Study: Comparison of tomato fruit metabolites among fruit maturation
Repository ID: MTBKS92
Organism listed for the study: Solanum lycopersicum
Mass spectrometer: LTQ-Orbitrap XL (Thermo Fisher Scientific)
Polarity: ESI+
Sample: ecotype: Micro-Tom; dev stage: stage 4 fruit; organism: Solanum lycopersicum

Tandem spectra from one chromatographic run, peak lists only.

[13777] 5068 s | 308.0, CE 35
m/z | I [%]
290.8 | 100
272.3 | 82

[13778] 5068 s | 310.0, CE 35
m/z | I [%]
282.9 | 37
281.7 | 100
268.3 | 98
251.9 | 25
220.8 | 54

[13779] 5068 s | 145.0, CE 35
m/z | I [%]
111.1 | 100

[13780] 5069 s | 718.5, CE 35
m/z | I [%]
577.1 | 100

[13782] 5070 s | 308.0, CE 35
m/z | I [%]
291.0 | 17
290.0 | 18
279.8 | 100

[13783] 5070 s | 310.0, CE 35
m/z | I [%]
292.8 | 37
282.8 | 23
281.7 | 35
268.8 | 100
252.0 | 19
251.1 | 30

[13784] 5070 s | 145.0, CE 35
m/z | I [%]
144.4 | 100

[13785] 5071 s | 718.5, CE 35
m/z | I [%]
577.1 | 100

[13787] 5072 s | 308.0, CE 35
m/z | I [%]
291.1 | 100
280.7 | 67
266.8 | 31
168.8 | 96

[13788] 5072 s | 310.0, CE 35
m/z | I [%]
299.8 | 20
293.1 | 16
291.7 | 9
289.0 | 100

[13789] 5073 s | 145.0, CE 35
m/z | I [%]
144.5 | 100

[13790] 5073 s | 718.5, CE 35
m/z | I [%]
577.1 | 100

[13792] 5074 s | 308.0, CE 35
m/z | I [%]
306.0 | 74
290.8 | 94
289.9 | 70
287.3 | 100
281.7 | 51
279.3 | 79
266.7 | 57

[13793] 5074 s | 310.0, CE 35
m/z | I [%]
292.8 | 8
292.1 | 20
289.7 | 8
282.8 | 36
281.9 | 26
274.1 | 45
267.8 | 100
247.1 | 14

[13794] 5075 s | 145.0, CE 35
m/z | I [%]
144.5 | 100

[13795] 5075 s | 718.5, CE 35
m/z | I [%]
577.1 | 100

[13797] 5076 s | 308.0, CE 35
m/z | I [%]
289.9 | 17
279.9 | 67
266.2 | 100

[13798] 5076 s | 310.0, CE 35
m/z | I [%]
292.7 | 23
291.7 | 100
282.7 | 55
268.8 | 92
169.8 | 33

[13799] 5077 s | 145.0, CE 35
m/z | I [%]
145.5 | 3
144.5 | 100

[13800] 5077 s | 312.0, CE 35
m/z | I [%]
311.5 | 100

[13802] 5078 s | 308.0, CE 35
m/z | I [%]
249.2 | 100

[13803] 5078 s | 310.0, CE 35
m/z | I [%]
292.8 | 100
289.7 | 78
265.2 | 44
263.9 | 70

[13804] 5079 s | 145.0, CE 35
m/z | I [%]
144.5 | 100

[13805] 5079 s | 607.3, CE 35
m/z | I [%]
606.9 | 100

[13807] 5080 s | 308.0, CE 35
m/z | I [%]
266.8 | 24
266.0 | 100
247.2 | 42
243.2 | 23

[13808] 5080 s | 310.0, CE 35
m/z | I [%]
307.3 | 29
289.8 | 100
289.1 | 81
239.8 | 27

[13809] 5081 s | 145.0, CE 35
m/z | I [%]
145.5 | 3
144.5 | 100

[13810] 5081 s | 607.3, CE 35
m/z | I [%]
606.9 | 100

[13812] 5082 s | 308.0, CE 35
m/z | I [%]
291.1 | 100
289.8 | 49

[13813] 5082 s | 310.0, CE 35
m/z | I [%]
306.9 | 16
292.1 | 100
249.8 | 20

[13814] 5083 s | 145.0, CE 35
m/z | I [%]
144.5 | 100

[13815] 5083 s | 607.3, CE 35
m/z | I [%]
606.9 | 100

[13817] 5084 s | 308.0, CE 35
m/z | I [%]
289.3 | 100
247.8 | 72

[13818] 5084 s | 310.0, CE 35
m/z | I [%]
292.7 | 20
289.7 | 25
281.7 | 100
198.0 | 15

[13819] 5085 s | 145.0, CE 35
m/z | I [%]
145.5 | 3
144.5 | 100

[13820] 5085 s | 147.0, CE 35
m/z | I [%]
146.5 | 100

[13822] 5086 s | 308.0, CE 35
m/z | I [%]
289.7 | 5
279.7 | 100
243.7 | 8

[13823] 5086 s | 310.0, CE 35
m/z | I [%]
291.8 | 18
289.1 | 85
282.7 | 100
281.8 | 75
269.1 | 53
221.9 | 88
179.9 | 33

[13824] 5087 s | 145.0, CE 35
m/z | I [%]
145.5 | 4
144.5 | 100

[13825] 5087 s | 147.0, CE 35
m/z | I [%]
147.5 | 4
146.4 | 100

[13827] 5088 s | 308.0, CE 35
m/z | I [%]
298.8 | 100
279.7 | 81

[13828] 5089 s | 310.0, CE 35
m/z | I [%]
292.8 | 53
283.9 | 100

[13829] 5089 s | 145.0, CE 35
m/z | I [%]
144.5 | 100

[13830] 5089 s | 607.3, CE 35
m/z | I [%]
606.9 | 100

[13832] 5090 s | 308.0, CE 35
m/z | I [%]
279.8 | 100

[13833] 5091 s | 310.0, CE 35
m/z | I [%]
300.7 | 100
292.3 | 60
282.7 | 46
281.3 | 14
263.8 | 10
251.8 | 9

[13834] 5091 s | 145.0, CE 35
m/z | I [%]
145.5 | 3
144.5 | 100

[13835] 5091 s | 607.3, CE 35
m/z | I [%]
606.9 | 100

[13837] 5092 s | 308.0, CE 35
m/z | I [%]
286.9 | 100
265.8 | 58

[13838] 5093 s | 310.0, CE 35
m/z | I [%]
301.4 | 20
291.8 | 76
290.0 | 45
289.0 | 100

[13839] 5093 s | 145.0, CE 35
m/z | I [%]
144.5 | 100

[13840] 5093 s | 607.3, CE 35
m/z | I [%]
606.8 | 100

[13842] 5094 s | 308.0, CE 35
m/z | I [%]
279.9 | 92
266.1 | 100

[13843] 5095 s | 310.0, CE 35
m/z | I [%]
301.1 | 17
289.9 | 19
288.8 | 35
282.8 | 100
222.8 | 28

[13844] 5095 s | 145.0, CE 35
m/z | I [%]
145.4 | 3
144.5 | 100

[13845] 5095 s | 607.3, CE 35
m/z | I [%]
606.8 | 100

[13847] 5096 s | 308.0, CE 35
m/z | I [%]
298.7 | 100
289.7 | 67
280.8 | 84

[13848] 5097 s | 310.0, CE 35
m/z | I [%]
292.7 | 34
292.0 | 100

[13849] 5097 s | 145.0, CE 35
m/z | I [%]
145.4 | 3
144.5 | 100

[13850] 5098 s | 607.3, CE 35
m/z | I [%]
606.9 | 100
